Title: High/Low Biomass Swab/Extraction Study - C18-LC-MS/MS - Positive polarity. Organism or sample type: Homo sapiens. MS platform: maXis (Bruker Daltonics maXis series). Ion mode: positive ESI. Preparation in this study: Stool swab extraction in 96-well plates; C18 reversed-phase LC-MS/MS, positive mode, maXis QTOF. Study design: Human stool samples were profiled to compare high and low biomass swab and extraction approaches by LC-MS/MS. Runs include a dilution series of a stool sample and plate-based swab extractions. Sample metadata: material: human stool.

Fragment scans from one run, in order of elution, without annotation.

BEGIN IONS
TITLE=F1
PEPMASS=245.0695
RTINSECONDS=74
245.0702 87
225.0671 63
217.0724 54
199.0597 79
180.0934 91
171.0831 100
167.0067 53
161.0460 59
158.0783 69
87.0425 54
END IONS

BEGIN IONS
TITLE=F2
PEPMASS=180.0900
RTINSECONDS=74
180.0891 100
178.2269 71
170.0756 71
164.9907 73
161.0662 63
159.0664 74
153.0733 76
138.9840 75
115.0400 68
81.0737 85
END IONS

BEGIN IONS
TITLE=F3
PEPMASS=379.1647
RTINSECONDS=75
313.1348 56
287.1190 55
238.0633 53
221.0852 100
219.0515 81
217.0831 70
216.0912 58
209.0732 54
195.0583 61
191.0575 94
END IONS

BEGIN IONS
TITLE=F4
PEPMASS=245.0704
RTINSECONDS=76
228.1201 48
207.1405 50
199.0608 100
180.0874 50
179.0962 55
171.0833 64
170.0771 50
158.0818 58
115.0465 47
107.0506 59
END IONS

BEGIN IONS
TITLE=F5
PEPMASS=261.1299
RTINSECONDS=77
261.1310 100
245.0731 26
199.0696 29
195.0995 23
185.0922 23
180.0943 29
178.0733 22
162.0823 22
125.0919 24
97.1043 25
END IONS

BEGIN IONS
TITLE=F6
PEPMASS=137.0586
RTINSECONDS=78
137.0598 100
134.0480 25
126.0477 35
122.0377 20
118.0342 22
116.0103 31
112.0930 28
109.0636 22
94.0624 31
83.0513 38
END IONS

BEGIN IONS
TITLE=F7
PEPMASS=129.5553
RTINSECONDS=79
126.1191 39
119.0124 38
118.0447 47
113.0582 32
111.0794 50
111.0470 36
110.9738 32
109.0387 100
100.0315 33
84.9602 37
END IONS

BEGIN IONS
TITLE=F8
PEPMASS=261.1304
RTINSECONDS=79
261.1318 100
243.0899 19
214.0957 19
206.0687 20
187.0856 21
180.0912 19
180.0739 22
175.0615 19
167.0376 31
155.0403 19
END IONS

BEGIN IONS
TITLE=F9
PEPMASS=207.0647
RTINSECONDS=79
207.0666 100
197.0482 45
187.0393 56
186.0943 48
177.0849 51
167.0685 48
145.0158 43
143.0687 49
123.0743 45
99.0496 62
END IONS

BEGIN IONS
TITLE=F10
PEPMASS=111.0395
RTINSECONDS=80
100.9802 15
100.0135 34
97.0288 100
95.0464 29
89.0255 35
88.0239 96
87.0054 45
82.0721 34
81.0343 42
79.0157 41
END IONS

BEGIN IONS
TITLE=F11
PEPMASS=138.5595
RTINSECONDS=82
126.0445 100
116.9952 71
102.0158 65
99.0298 68
97.0631 55
95.0851 65
91.0536 75
88.0266 76
81.0719 65
79.0157 77
END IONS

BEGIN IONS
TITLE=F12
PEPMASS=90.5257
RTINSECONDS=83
88.0219 90
79.0369 47
79.0186 100
END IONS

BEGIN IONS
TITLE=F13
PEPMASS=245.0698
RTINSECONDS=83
245.0714 92
232.0554 51
228.1559 52
219.2090 46
219.0854 46
217.0721 53
199.0663 100
181.0958 46
162.0113 51
158.0771 57
END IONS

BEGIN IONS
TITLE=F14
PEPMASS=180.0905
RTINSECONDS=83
180.0890 100
171.0886 80
171.0129 47
170.0797 58
163.0378 49
151.0556 68
149.0537 57
144.0285 53
127.0540 56
83.0494 69
END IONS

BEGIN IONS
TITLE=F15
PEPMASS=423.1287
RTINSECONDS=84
363.8937 30
315.0551 34
304.0750 30
291.0861 37
280.0654 41
265.1367 38
217.0977 28
209.0858 30
185.0460 28
139.0370 100
END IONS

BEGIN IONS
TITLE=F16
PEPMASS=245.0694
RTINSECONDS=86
245.0685 69
235.0866 52
233.0652 53
227.0562 73
226.9504 52
199.0644 53
189.0951 53
182.0885 52
171.0832 100
162.0767 58
END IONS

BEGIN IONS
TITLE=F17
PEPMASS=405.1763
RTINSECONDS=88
359.1718 52
286.9910 34
263.0822 41
246.0759 39
245.0684 100
217.0707 36
206.0773 32
199.0628 37
172.1015 33
125.1007 33
END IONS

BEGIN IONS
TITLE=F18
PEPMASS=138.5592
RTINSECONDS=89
136.9919 87
130.0502 96
126.9600 89
121.9709 93
121.0622 79
120.0471 83
106.0532 97
97.9906 100
97.9623 83
95.0832 74
END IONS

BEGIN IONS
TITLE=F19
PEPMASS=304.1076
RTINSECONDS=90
260.0497 37
245.0706 76
227.0551 57
217.0713 84
199.0631 100
191.0824 37
175.0667 52
145.0779 38
138.0621 39
132.1053 38
END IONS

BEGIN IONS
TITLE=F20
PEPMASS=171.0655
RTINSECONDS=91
162.0898 81
161.0651 82
153.0547 100
150.0701 81
143.0686 96
138.0434 82
135.0497 99
118.0470 86
111.0785 90
95.0525 89
END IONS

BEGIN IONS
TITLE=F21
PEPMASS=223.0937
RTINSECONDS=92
223.0920 100
206.0687 37
203.0687 38
184.1035 50
184.0765 39
183.0976 60
173.0235 46
165.0660 46
133.0600 35
109.0241 37
END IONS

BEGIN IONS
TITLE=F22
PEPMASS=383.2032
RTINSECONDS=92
302.1334 19
225.1083 45
224.0959 32
223.0928 100
221.0735 19
184.1050 18
183.9524 19
183.0973 52
143.1067 25
137.0269 20
END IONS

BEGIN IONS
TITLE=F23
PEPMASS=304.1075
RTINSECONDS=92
271.0746 32
263.0792 46
245.0693 100
232.0464 32
217.0696 43
214.0793 30
199.0631 30
191.0659 34
181.0475 42
127.0765 34
END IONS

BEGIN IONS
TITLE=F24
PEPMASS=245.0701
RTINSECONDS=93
235.0873 57
217.0718 100
199.0973 46
199.0645 99
188.0865 48
185.1030 81
179.0828 56
154.0837 55
141.0190 60
121.0950 49
END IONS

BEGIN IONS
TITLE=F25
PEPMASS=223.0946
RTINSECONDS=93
223.0936 100
197.8332 16
189.1335 16
183.0999 21
178.9844 17
171.0833 18
168.0903 17
159.0867 20
141.9593 18
139.9774 23
END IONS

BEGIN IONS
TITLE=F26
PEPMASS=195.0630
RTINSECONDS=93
195.0596 100
184.0684 44
166.0755 43
164.0168 51
161.0285 50
153.0971 51
151.0578 51
130.0318 51
117.0404 51
107.0856 43
END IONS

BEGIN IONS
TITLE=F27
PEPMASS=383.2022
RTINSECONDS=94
243.0775 14
225.1420 14
225.1110 32
225.0823 16
224.0972 38
223.0935 100
221.0898 20
183.1001 69
144.0215 15
135.0789 21
END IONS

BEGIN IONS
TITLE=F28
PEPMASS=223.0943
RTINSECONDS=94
223.0944 100
211.0704 29
205.0841 33
194.0898 28
194.0233 34
183.1039 28
172.0884 62
136.1076 31
131.0903 33
125.0985 32
END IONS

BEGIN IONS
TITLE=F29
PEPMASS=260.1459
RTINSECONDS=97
240.0430 16
215.0403 15
199.0642 27
180.0891 100
171.0850 89
171.0293 20
162.0788 29
134.0663 16
125.0932 17
101.0622 15
END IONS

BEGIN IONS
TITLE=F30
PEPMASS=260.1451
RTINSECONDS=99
243.0381 17
217.0753 34
199.0632 16
181.0490 19
180.0902 53
179.0811 26
172.1002 17
171.0859 100
162.0809 18
143.1084 35
END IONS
